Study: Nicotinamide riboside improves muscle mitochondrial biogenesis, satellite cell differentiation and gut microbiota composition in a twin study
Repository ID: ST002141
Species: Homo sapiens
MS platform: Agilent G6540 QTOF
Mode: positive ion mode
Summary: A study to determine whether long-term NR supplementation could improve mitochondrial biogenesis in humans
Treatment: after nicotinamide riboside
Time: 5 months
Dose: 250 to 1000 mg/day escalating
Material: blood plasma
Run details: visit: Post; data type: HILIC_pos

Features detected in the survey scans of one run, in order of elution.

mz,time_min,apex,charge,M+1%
158.154,7.56,7.9e2,-,-
357.008,7.56,7.2e2,-,-
243.288,7.57,5.5e2,-,-
377.328,7.57,4.6e2,-,-
128.082,7.57,3.8e2,-,-
282.278,7.58,4.1e2,-,-
168.122,7.59,6.5e2,-,-
112.006,7.59,4.7e2,-,-
378.326,7.59,4.7e2,-,-
419.318,7.59,4.4e2,-,-
110.008,7.60,2.4e3,-,-
152.036,7.60,1.2e3,-,-
239.016,7.60,1.1e3,-,-
437.343,7.60,6.0e2,-,-
182.962,7.60,5.4e2,-,-
141.005,7.60,3.9e2,-,-
350.015,7.61,1.1e3,-,-
153.034,7.61,8.5e2,-,-
223.989,7.61,7.5e2,-,-
197.990,7.61,5.8e2,-,-
340.346,7.61,5.1e2,-,-
395.356,7.61,4.8e2,-,-
241.014,7.61,4.6e2,-,-
265.018,7.61,4.5e2,-,-
240.018,7.62,6.2e2,-,-
358.365,7.62,4.6e2,-,-
64.015,7.63,1.1e3,-,-
237.233,7.64,6.3e2,-,-
439.378,7.64,5.0e2,-,-
346.005,7.65,4.2e2,-,-
333.300,7.66,4.8e2,-,-
364.338,7.67,6.2e2,-,-
145.076,7.67,5.1e2,-,-
103.050,7.67,4.7e2,-,-
707.494,7.67,4.5e2,-,-
340.352,7.67,4.4e2,-,-
370.997,7.68,8.5e2,-,-
538.538,7.68,4.5e2,-,-
195.187,7.69,5.0e2,-,-
358.091,7.69,4.0e2,-,-
384.347,7.71,1.1e3,-,-
336.323,7.71,7.4e2,-,-
819.167,7.71,4.6e2,-,-
116.071,7.72,4.1e2,-,-
90.934,7.72,4.1e2,-,-
226.181,7.73,4.5e2,-,-
483.407,7.74,5.0e2,-,-
157.170,7.74,4.5e2,-,-
364.340,7.77,8.2e2,-,-
340.348,7.78,4.3e2,-,-
181.168,7.78,4.1e2,-,-
172.956,7.79,5.7e2,-,-
243.206,7.79,4.2e2,-,-
212.147,7.79,4.0e2,-,-
266.223,7.80,3.8e2,-,-
413.266,7.81,5.9e2,-,-
600.473,7.81,4.6e2,-,-
322.285,7.82,6.0e2,-,-
279.157,7.82,4.0e2,-,-
156.078,7.83,6.7e2,-,-
171.149,7.83,3.9e2,-,-
125.986,7.84,5.8e2,-,-
208.134,7.84,5.3e2,-,-
358.369,7.84,5.2e2,-,-
239.149,7.84,4.3e2,-,-
428.382,7.85,4.7e2,-,-
377.326,7.85,4.5e2,-,-
408.370,7.87,7.1e2,-,-
395.354,7.87,6.3e2,-,-
143.117,7.87,6.2e2,-,-
195.185,7.87,5.2e2,-,-
600.462,7.87,4.4e2,-,-
311.315,7.88,3.9e2,-,-
212.143,7.90,7.3e2,-,-
139.050,7.90,5.7e2,-,-
148.112,7.90,4.3e2,-,-
325.199,7.90,4.0e2,-,-
702.533,7.90,3.8e2,-,-
103.050,7.91,5.1e2,-,-
393.290,7.91,4.7e2,-,-
584.471,7.91,4.7e2,-,-
123.055,7.91,4.1e2,-,-
137.070,7.91,4.0e2,-,-
428.336,7.92,6.1e2,-,-
664.457,7.93,1.0e3,-,-
364.343,7.93,5.0e2,-,-
382.883,7.94,1.3e3,-,-
394.165,7.94,1.0e3,-,-
352.926,7.94,4.9e2,-,-
312.363,7.94,4.3e2,-,-
527.434,7.94,4.2e2,-,-
147.054,7.94,3.9e2,-,-
366.910,7.95,1.4e3,-,-
308.914,7.95,1.2e3,-,-
387.836,7.95,8.8e2,-,-
350.934,7.95,8.2e2,-,-
308.294,7.95,7.3e2,-,-
675.676,7.95,6.8e2,1,63
229.198,7.95,6.6e2,-,-
262.888,7.95,6.2e2,-,-
146.081,7.95,5.7e2,-,-
486.859,7.95,5.1e2,-,-
147.076,7.95,4.8e2,-,-
450.890,7.95,4.5e2,-,-
142.939,7.96,9.9e2,-,-
235.093,7.96,7.0e2,-,-
350.327,7.97,8.9e2,-,-
157.170,7.97,4.3e2,-,-
181.133,7.97,3.9e2,-,-
244.190,7.99,7.8e2,-,-
708.506,8.00,6.3e2,-,-
244.193,8.00,5.3e2,-,-
279.158,8.00,4.9e2,-,-
226.177,8.00,4.8e2,-,-
428.342,8.00,4.3e2,-,-
313.873,8.00,3.9e2,-,-
600.468,8.01,4.5e2,-,-
162.125,8.01,4.4e2,-,-
512.416,8.02,8.6e2,-,-
347.012,8.02,4.6e2,-,-
340.350,8.02,4.3e2,-,-
537.534,8.04,8.3e2,-,-
276.196,8.04,7.9e2,-,-
137.071,8.04,4.3e2,-,-
227.174,8.05,6.8e2,-,-
336.323,8.06,7.1e2,-,-
663.453,8.07,1.5e3,-,-
59.060,8.07,6.4e2,-,-
111.055,8.07,5.7e2,-,-
237.233,8.07,5.2e2,-,-
212.145,8.08,5.5e2,-,-
165.111,8.08,5.5e2,-,-
571.459,8.08,5.3e2,-,-
225.132,8.10,6.5e2,-,-
358.366,8.10,3.8e2,-,-
364.341,8.11,5.6e2,-,-
123.055,8.11,4.3e2,-,-
272.234,8.13,4.4e2,-,-
318.877,8.14,1.6e3,-,-
64.016,8.14,1.5e3,-,-
516.817,8.14,8.9e2,-,-
427.889,8.14,6.5e2,-,-
195.149,8.14,4.9e2,-,-
323.932,8.15,1.3e3,-,-
448.835,8.15,1.2e3,-,-
344.875,8.15,1.2e3,-,-
385.902,8.15,1.0e3,-,-
474.834,8.15,9.2e2,-,-
483.408,8.15,4.8e2,-,-
359.903,8.16,1.2e3,-,-
480.794,8.16,4.6e2,-,-
391.860,8.16,4.6e2,-,-
282.905,8.17,1.2e3,-,-
386.865,8.17,8.0e2,-,-
84.959,8.18,1.3e3,-,-
195.185,8.18,6.4e2,-,-
245.914,8.18,5.5e2,-,-
413.268,8.18,5.3e2,-,-
408.367,8.19,7.3e2,-,-
239.149,8.19,5.3e2,-,-
181.168,8.19,4.0e2,-,-
136.112,8.21,1.0e3,-,-
177.957,8.21,6.6e2,-,-
145.076,8.21,4.4e2,-,-
193.142,8.22,9.0e2,-,-
242.221,8.22,4.0e2,-,-
193.974,8.23,8.0e2,-,-
166.123,8.23,4.3e2,-,-
312.361,8.24,4.1e2,-,-
359.902,8.25,7.2e2,-,-
112.038,8.25,5.7e2,-,-
218.981,8.26,1.1e3,-,-
316.320,8.26,4.1e2,-,-
237.231,8.27,6.5e2,-,-
199.131,8.27,6.4e2,-,-
658.504,8.27,4.3e2,-,-
152.947,8.29,7.4e2,-,-
336.320,8.30,6.5e2,-,-
226.159,8.30,6.1e2,-,-
385.351,8.30,4.1e2,-,-
377.326,8.30,3.8e2,-,-
571.458,8.31,4.3e2,-,-
145.985,8.32,7.5e2,-,-
282.276,8.32,3.9e2,-,-
364.958,8.33,4.3e2,-,-
235.001,8.34,1.6e3,-,-
243.287,8.34,4.6e2,-,-
675.677,8.35,5.7e2,-,-
211.003,8.35,5.7e2,-,-
261.961,8.35,4.6e2,-,-
350.891,8.35,4.3e2,-,-
600.469,8.35,4.0e2,-,-
424.363,8.36,9.6e2,-,-
123.086,8.36,6.7e2,-,-
162.125,8.36,5.1e2,-,-
227.175,8.36,4.7e2,-,-
679.511,8.36,4.0e2,-,-
158.154,8.37,1.1e3,-,-
225.134,8.37,7.4e2,-,-
199.131,8.38,5.8e2,-,-
378.980,8.39,9.1e2,-,-
271.915,8.39,5.3e2,-,-
503.959,8.40,6.7e2,-,-
350.323,8.40,6.7e2,-,-
195.147,8.40,5.0e2,-,-
476.953,8.40,4.8e2,-,-
214.254,8.40,4.0e2,-,-
336.319,8.41,6.9e2,-,-
242.220,8.41,3.8e2,-,-
483.409,8.42,6.6e2,-,-
199.135,8.42,6.1e2,-,-
136.930,8.43,5.6e2,-,-
123.084,8.44,7.4e2,-,-
203.065,8.44,6.3e2,-,-
114.055,8.44,5.5e2,-,-
312.327,8.44,4.8e2,-,-
276.195,8.46,8.7e2,-,-
239.083,8.46,4.3e2,-,-
171.149,8.47,4.5e2,-,-
565.566,8.48,4.8e2,-,-
226.181,8.48,4.1e2,-,-
350.328,8.49,7.3e2,-,-
168.124,8.51,7.5e2,-,-
211.086,8.51,5.6e2,-,-
279.159,8.52,7.0e2,-,-
103.050,8.52,5.3e2,-,-
181.169,8.52,4.0e2,-,-
242.223,8.52,4.0e2,-,-
435.322,8.53,1.1e3,-,-
123.055,8.53,5.2e2,-,-
204.917,8.53,4.3e2,-,-
199.143,8.53,4.0e2,-,-
284.294,8.54,1.0e3,-,-
570.457,8.54,8.6e2,-,-
229.199,8.54,5.7e2,-,-
90.935,8.55,6.9e2,-,-
708.508,8.56,5.1e2,-,-
350.324,8.57,6.3e2,-,-
111.055,8.60,5.0e2,-,-
282.904,8.60,4.8e2,-,-
237.233,8.61,5.8e2,-,-
178.123,8.61,5.3e2,-,-
166.121,8.62,4.3e2,-,-
136.931,8.63,4.5e2,-,-
469.393,8.63,3.9e2,-,-
512.414,8.64,6.1e2,-,-
239.151,8.64,4.4e2,-,-
437.345,8.65,8.7e2,-,-
340.349,8.65,5.1e2,-,-
208.133,8.67,7.0e2,-,-
211.086,8.67,4.6e2,-,-
137.071,8.68,6.3e2,-,-
384.401,8.69,6.2e2,-,-
428.336,8.69,5.4e2,-,-
124.039,8.69,4.7e2,-,-
273.254,8.69,4.5e2,-,-
152.946,8.70,5.2e2,-,-
150.126,8.70,3.9e2,-,-
664.462,8.72,7.9e2,-,-
123.085,8.73,6.0e2,-,-
212.143,8.74,6.5e2,-,-
512.415,8.74,5.2e2,-,-
316.321,8.74,4.4e2,-,-
210.160,8.74,4.2e2,-,-
122.054,8.75,1.0e3,-,-
243.286,8.75,4.1e2,-,-
136.931,8.75,4.0e2,-,-
425.365,8.75,3.9e2,-,-
165.112,8.76,5.6e2,-,-
123.055,8.76,5.5e2,-,-
199.131,8.76,5.0e2,-,-
229.199,8.76,4.8e2,-,-
496.420,8.77,7.7e2,-,-
340.353,8.77,5.2e2,-,-
143.118,8.77,5.1e2,-,-
208.133,8.78,6.4e2,-,-
185.127,8.78,5.2e2,-,-
358.369,8.78,4.4e2,-,-
237.231,8.78,4.1e2,-,-
336.325,8.80,6.7e2,-,-
239.149,8.80,4.7e2,-,-
251.184,8.80,4.2e2,-,-
452.393,8.81,1.0e3,-,-
142.097,8.81,6.6e2,-,-
225.130,8.81,5.0e2,-,-
483.409,8.81,4.2e2,-,-
408.369,8.82,6.9e2,-,-
151.035,8.82,4.8e2,-,-
565.566,8.83,5.5e2,-,-
428.382,8.83,5.4e2,-,-
133.077,8.83,4.7e2,-,-
195.148,8.83,4.2e2,-,-
212.147,8.84,4.2e2,-,-
395.353,8.84,4.1e2,-,-
214.916,8.84,4.0e2,-,-
393.290,8.84,3.8e2,-,-
193.973,8.85,7.1e2,-,-
468.390,8.86,6.9e2,-,-
658.510,8.88,4.6e2,-,-
171.149,8.89,4.7e2,-,-
139.049,8.90,5.6e2,-,-
243.134,8.90,3.8e2,-,-
284.293,8.92,8.6e2,-,-
336.323,8.93,7.1e2,-,-
226.159,8.93,4.9e2,-,-
212.144,8.94,5.6e2,-,-
226.180,8.94,5.4e2,-,-
325.200,8.94,5.0e2,-,-
199.128,8.94,4.5e2,-,-
90.935,8.94,4.5e2,-,-
177.957,8.95,7.0e2,-,-
664.455,8.96,7.1e2,-,-
103.050,8.96,5.0e2,-,-
439.381,8.96,4.3e2,-,-
235.092,8.96,4.0e2,-,-
266.223,8.97,4.9e2,-,-
428.341,8.97,4.6e2,-,-
182.985,8.98,1.2e3,-,-
136.931,8.99,5.3e2,-,-
312.362,9.00,5.8e2,-,-
452.397,9.00,4.9e2,-,-
380.335,9.02,4.3e2,-,-
212.147,9.04,5.3e2,-,-
424.362,9.05,7.8e2,-,-
148.112,9.05,5.2e2,-,-
243.287,9.05,5.1e2,-,-
377.326,9.05,4.5e2,-,-
123.087,9.07,6.1e2,-,-
123.054,9.07,6.0e2,-,-
279.159,9.07,4.4e2,-,-
152.947,9.08,4.6e2,-,-
157.170,9.08,4.3e2,-,-
203.063,9.09,5.7e2,-,-
226.162,9.09,4.8e2,-,-
84.959,9.10,5.6e2,-,-
428.340,9.10,4.3e2,-,-
104.070,9.11,1.1e3,-,-
452.392,9.12,5.5e2,-,-
227.176,9.14,5.4e2,-,-
350.326,9.15,6.8e2,-,-
675.675,9.15,5.0e2,-,-
439.380,9.16,4.2e2,-,-
483.407,9.17,4.7e2,-,-
195.185,9.19,5.7e2,-,-
393.291,9.19,5.3e2,-,-
380.335,9.19,5.2e2,-,-
364.341,9.19,5.0e2,-,-
395.354,9.19,4.9e2,-,-
322.284,9.19,4.7e2,-,-
226.158,9.19,4.3e2,-,-
272.233,9.20,4.6e2,-,-
244.191,9.21,9.8e2,-,-
237.233,9.22,6.5e2,-,-
123.083,9.23,7.4e2,-,-
203.065,9.23,5.5e2,-,-
112.039,9.23,5.1e2,-,-
90.935,9.23,3.9e2,-,-
199.130,9.24,8.6e2,-,-
143.117,9.24,6.2e2,-,-
229.199,9.25,4.6e2,-,-
377.325,9.25,4.3e2,-,-
312.327,9.26,4.2e2,-,-
214.252,9.27,4.2e2,-,-
239.083,9.28,5.2e2,-,-
709.515,9.28,3.8e2,-,-
129.102,9.29,5.8e2,-,-
172.956,9.29,5.3e2,-,-
145.076,9.30,5.4e2,-,-
208.134,9.30,4.5e2,-,-
540.445,9.32,6.0e2,-,-
234.956,9.32,5.1e2,-,-
364.339,9.32,4.9e2,-,-
468.388,9.34,5.2e2,-,-
384.401,9.35,7.2e2,-,-
211.087,9.35,4.9e2,-,-
151.035,9.35,4.0e2,-,-
284.293,9.36,6.3e2,-,-
208.132,9.36,6.0e2,-,-
279.157,9.37,6.6e2,-,-
212.143,9.37,4.5e2,-,-
152.118,9.39,1.0e3,-,-
235.094,9.39,6.0e2,-,-
570.455,9.40,6.9e2,-,-
195.186,9.40,4.5e2,-,-
235.091,9.40,4.3e2,-,-
273.254,9.40,4.0e2,-,-
193.930,9.41,4.9e2,-,-
223.217,9.41,3.9e2,-,-
124.039,9.43,6.7e2,-,-
141.959,9.44,8.5e2,-,-
336.325,9.44,6.8e2,-,-
227.175,9.44,6.7e2,-,-
452.394,9.44,5.3e2,-,-
428.336,9.44,4.7e2,-,-
139.050,9.44,4.2e2,-,-
199.138,9.44,4.2e2,-,-
225.133,9.46,6.1e2,-,-
266.223,9.46,5.1e2,-,-
103.050,9.46,4.1e2,-,-
358.368,9.47,4.5e2,-,-
